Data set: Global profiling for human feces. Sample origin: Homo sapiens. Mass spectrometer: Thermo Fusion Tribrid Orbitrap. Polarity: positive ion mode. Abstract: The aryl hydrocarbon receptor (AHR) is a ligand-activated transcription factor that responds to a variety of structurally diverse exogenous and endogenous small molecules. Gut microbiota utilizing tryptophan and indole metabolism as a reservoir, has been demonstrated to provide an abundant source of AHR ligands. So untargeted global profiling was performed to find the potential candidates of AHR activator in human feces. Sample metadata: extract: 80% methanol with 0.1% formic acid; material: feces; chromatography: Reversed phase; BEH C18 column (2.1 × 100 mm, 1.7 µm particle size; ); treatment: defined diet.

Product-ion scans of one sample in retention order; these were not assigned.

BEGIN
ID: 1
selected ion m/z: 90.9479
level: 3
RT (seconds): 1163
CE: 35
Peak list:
(72.9373 : 999)
END

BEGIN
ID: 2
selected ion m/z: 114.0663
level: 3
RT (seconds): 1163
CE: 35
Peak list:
(56.0808 : 945)
(74.0780 : 923)
(83.1502 : 999)
(98.9335 : 873)
(100.7716 : 967)
END

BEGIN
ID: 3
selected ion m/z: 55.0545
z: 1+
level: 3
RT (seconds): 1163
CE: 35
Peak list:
(50.5373 : 999)
(52.2756 : 952)
END

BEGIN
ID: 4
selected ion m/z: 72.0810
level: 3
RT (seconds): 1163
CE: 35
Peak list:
(55.0546 : 299)
(57.0578 : 393)
(59.2079 : 195)
(72.0812 : 999)
END

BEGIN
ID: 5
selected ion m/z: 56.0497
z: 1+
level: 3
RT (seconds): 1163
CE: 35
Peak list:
(55.4237 : 380)
(56.0497 : 999)
END

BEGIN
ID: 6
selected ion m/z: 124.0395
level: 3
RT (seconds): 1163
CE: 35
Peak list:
(78.0340 : 194)
(80.0500 : 486)
(96.0443 : 111)
(124.0394 : 999)
END

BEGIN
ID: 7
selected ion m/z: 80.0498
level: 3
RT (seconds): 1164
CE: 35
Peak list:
(53.0387 : 191)
(80.0497 : 999)
END

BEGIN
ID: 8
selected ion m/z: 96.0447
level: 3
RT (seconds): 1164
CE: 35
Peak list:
(51.0295 : 63)
(68.0499 : 119)
(78.0338 : 253)
(96.0445 : 999)
END

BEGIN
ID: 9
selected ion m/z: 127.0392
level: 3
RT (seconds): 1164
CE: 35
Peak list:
(53.0388 : 131)
(86.8530 : 54)
(109.0280 : 69)
(127.0389 : 999)
END

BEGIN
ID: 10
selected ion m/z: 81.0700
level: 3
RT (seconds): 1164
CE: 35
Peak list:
(53.0748 : 999)
(53.8045 : 954)
(56.2162 : 847)
(61.3278 : 924)
(61.4534 : 968)
(62.0894 : 969)
(66.1766 : 907)
(66.6765 : 895)
(71.6064 : 962)
(72.6513 : 998)
END

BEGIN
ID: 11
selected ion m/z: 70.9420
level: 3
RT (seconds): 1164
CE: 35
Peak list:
(51.0079 : 380)
(52.5090 : 366)
(55.7465 : 342)
(56.6118 : 330)
(61.0832 : 315)
(61.3637 : 399)
(61.3713 : 311)
(67.2637 : 340)
(68.6552 : 315)
(70.9420 : 999)
END

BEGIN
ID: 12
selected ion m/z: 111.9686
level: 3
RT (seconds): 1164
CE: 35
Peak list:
(52.8143 : 748)
(70.9421 : 999)
END

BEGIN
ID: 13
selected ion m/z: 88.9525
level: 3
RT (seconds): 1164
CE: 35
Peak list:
(50.1950 : 999)
(71.8481 : 911)
(80.1000 : 933)
END

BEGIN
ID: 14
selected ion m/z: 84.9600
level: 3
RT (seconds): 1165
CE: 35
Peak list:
(51.8059 : 29)
(56.9650 : 999)
(76.7902 : 36)
(84.9599 : 181)
END

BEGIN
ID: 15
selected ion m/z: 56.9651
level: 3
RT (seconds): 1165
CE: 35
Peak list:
(51.6002 : 34)
(52.4181 : 37)
(52.9262 : 36)
(53.4246 : 39)
(53.9649 : 40)
(56.9650 : 999)
END

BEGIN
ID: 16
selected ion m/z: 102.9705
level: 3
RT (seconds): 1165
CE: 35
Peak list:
(55.8808 : 774)
(56.1921 : 868)
(61.8689 : 788)
(62.5139 : 823)
(67.9299 : 795)
(72.0469 : 785)
(75.3120 : 999)
(79.1601 : 762)
(81.8539 : 799)
(84.9599 : 919)
END

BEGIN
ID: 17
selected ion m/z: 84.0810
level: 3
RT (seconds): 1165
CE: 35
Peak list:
(55.0544 : 77)
(56.0497 : 541)
(69.0586 : 38)
(84.0809 : 999)
END

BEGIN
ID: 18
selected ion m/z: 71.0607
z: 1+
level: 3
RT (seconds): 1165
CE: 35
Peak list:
(55.0296 : 427)
(56.0376 : 511)
(71.0606 : 999)
END

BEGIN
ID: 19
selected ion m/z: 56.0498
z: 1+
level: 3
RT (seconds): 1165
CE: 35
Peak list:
(50.0323 : 999)
(50.6820 : 672)
END

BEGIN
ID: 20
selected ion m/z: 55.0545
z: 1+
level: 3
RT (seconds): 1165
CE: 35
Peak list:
(50.0107 : 948)
(51.8383 : 999)
END

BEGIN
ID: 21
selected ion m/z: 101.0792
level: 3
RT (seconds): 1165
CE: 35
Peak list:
(68.3755 : 641)
(101.0801 : 999)
END

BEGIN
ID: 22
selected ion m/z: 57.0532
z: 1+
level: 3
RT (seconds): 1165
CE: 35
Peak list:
(52.1584 : 784)
(52.4961 : 999)
(53.7517 : 976)
END

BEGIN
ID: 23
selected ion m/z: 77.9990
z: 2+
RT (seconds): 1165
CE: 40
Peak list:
(65.9202 : 274)
(72.9375 : 999)
(85.1278 : 263)
(90.9479 : 303)
(113.9639 : 459)
(124.2243 : 316)
END

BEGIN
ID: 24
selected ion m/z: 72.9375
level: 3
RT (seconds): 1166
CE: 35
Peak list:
(71.1281 : 999)
END

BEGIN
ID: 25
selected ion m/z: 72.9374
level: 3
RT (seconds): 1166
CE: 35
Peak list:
(55.9346 : 422)
(57.8098 : 27)
(72.9373 : 999)
END

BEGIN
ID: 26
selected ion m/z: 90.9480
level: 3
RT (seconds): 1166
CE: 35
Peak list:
(50.4401 : 108)
(50.9881 : 100)
(53.5135 : 102)
(60.0612 : 96)
(63.4269 : 119)
(69.4243 : 109)
(70.4641 : 104)
(72.9375 : 999)
(74.0251 : 98)
(75.3845 : 127)
END

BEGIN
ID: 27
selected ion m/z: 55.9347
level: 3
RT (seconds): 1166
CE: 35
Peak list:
(50.9208 : 514)
(55.9347 : 999)
END

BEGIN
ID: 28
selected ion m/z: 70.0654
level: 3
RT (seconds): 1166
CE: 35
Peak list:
(52.3239 : 63)
(53.7757 : 82)
(70.0654 : 999)
END

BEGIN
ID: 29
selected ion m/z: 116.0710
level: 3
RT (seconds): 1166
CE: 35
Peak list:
(52.1421 : 874)
(57.0410 : 985)
(59.1429 : 892)
(61.3433 : 999)
(70.3470 : 842)
(85.1376 : 866)
(91.5354 : 899)
(96.9377 : 853)
(103.7442 : 914)
(106.4201 : 929)
END

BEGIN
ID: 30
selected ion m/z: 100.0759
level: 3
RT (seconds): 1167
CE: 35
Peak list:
(55.0547 : 83)
(56.0498 : 493)
(82.0653 : 102)
(100.0759 : 999)
END
